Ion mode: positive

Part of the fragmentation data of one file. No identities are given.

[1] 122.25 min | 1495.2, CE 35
698.7  18%
738.4  13%
814.2  25%
863.7  13%
949.6  14%
973.0  20%
991.6  22%
1018.2  16%
1114.0  18%
1116.0  30%
1143.7  29%
1189.5  16%
1237.9  20%
1242.5  23%
1246.8  27%
1259.1  14%
1275.9  20%
1289.5  35%
1311.3  23%
1322.6  20%
1351.6  22%
1370.2  20%
1378.6  17%
1419.4  12%
1420.5  17%
1458.5  48%
1476.5  65%
1478.6  100%

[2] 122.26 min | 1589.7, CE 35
505.2  38%
667.6  34%
671.5  27%
688.5  51%
780.7  10%
808.8  26%
878.7  24%
919.0  69%
930.2  13%
943.7  36%
961.8  9%
980.0  13%
981.2  6%
1088.2  17%
1179.7  47%
1181.3  36%
1192.7  17%
1196.0  19%
1204.5  25%
1246.4  70%
1283.8  14%
1319.9  29%
1404.4  87%
1466.7  45%
1503.0  26%
1504.6  100%
1511.7  23%
1571.6  20%

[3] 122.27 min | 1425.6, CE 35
559.5  8%
646.7  15%
664.8  11%
665.8  9%
722.8  31%
735.6  11%
826.5  15%
927.5  12%
939.0  11%
991.2  23%
1025.7  13%
1048.3  18%
1155.6  17%
1176.3  29%
1196.0  23%
1203.0  10%
1223.8  8%
1230.8  100%
1270.2  34%
1282.9  26%
1305.8  12%
1345.4  15%
1351.6  86%
1354.6  20%
1357.3  29%
1405.9  42%
1407.8  30%
1411.7  45%

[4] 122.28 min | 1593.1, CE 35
596.2  3%
777.6  8%
819.3  14%
973.5  2%
1020.5  4%
1110.8  13%
1147.2  8%
1317.7  12%
1338.7  10%
1340.3  8%
1384.7  31%
1412.8  47%
1453.1  17%
1512.7  2%
1517.8  34%
1575.6  100%

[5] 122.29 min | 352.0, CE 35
185.2  18%
239.0  12%
265.2  21%
266.2  20%
274.2  18%
275.2  13%
279.0  24%
279.9  25%
282.1  100%
284.8  29%
291.6  27%
293.6  17%
294.3  22%
295.5  20%
307.9  72%
310.2  31%
311.1  31%
315.7  13%
323.7  17%
326.6  22%
328.0  28%
328.9  56%
333.2  92%
334.1  65%
339.6  21%
346.2  26%
349.9  14%
351.9  72%

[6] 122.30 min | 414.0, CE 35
262.3  17%
279.1  26%
301.2  100%
302.2  15%
310.3  16%
325.9  15%
340.0  18%
341.0  17%
350.1  17%
351.2  20%
352.1  21%
353.2  15%
354.5  20%
357.9  31%
369.5  31%
370.9  33%
372.0  16%
373.0  35%
375.7  20%
386.0  30%
389.8  28%
390.7  47%
395.4  38%
396.3  54%
397.3  28%
404.8  19%
411.9  19%
413.7  36%

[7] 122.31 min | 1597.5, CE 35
777.6  13%
894.2  77%
970.4  100%
991.7  51%
1001.5  35%
1058.9  14%
1202.7  16%
1293.1  47%
1325.6  6%
1331.4  65%
1380.6  4%
1381.9  10%
1385.3  34%
1452.9  73%
1468.1  14%
1514.9  31%

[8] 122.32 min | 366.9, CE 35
172.1  8%
211.8  10%
216.0  9%
221.0  10%
239.3  8%
243.9  10%
249.1  11%
259.0  9%
292.3  9%
293.0  10%
295.2  18%
306.1  17%
307.1  9%
308.1  13%
309.8  17%
310.6  8%
322.2  13%
324.1  8%
325.2  16%
326.2  13%
337.9  18%
339.1  13%
343.0  14%
343.8  20%
348.2  100%
349.2  66%
357.0  12%
366.8  24%

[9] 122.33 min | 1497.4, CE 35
583.6  13%
619.7  7%
716.6  9%
826.7  12%
867.5  14%
870.2  10%
922.3  22%
955.5  9%
978.1  13%
982.3  22%
1015.2  8%
1028.4  12%
1050.0  9%
1056.3  16%
1059.1  26%
1063.9  13%
1065.7  14%
1109.8  15%
1140.2  13%
1173.6  10%
1196.3  28%
1262.6  9%
1310.9  8%
1327.8  11%
1407.6  25%
1424.1  9%
1432.8  7%
1478.3  100%

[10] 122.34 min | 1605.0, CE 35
581.2  11%
671.6  19%
901.6  40%
1020.7  9%
1054.8  34%
1184.7  26%
1188.4  25%
1227.6  67%
1230.1  17%
1280.6  53%
1338.2  63%
1379.9  10%
1454.5  32%
1563.7  24%
1586.7  22%
1587.8  100%

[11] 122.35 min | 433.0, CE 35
208.9  11%
210.9  13%
212.8  10%
310.3  10%
321.0  88%
323.0  100%
342.9  19%
356.1  14%
361.0  12%
361.9  15%
364.9  8%
365.8  8%
372.6  9%
374.8  8%
375.6  9%
377.2  18%
378.1  14%
383.8  8%
387.4  10%
389.0  23%
390.2  15%
405.2  10%
406.3  9%
409.2  7%
414.4  58%
415.3  64%
424.0  8%
433.1  13%

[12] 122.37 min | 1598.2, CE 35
775.2  42%
872.4  13%
976.2  8%
982.9  8%
990.4  22%
1120.5  20%
1121.9  10%
1213.6  98%
1214.3  32%
1216.0  9%
1248.0  49%
1278.1  23%
1299.7  18%
1380.1  43%
1392.7  24%
1400.3  15%
1402.6  17%
1406.7  54%
1407.8  46%
1413.7  40%
1422.8  12%
1433.8  16%
1461.6  21%
1505.5  38%
1520.7  100%
1526.0  34%
1527.7  34%
1580.1  13%
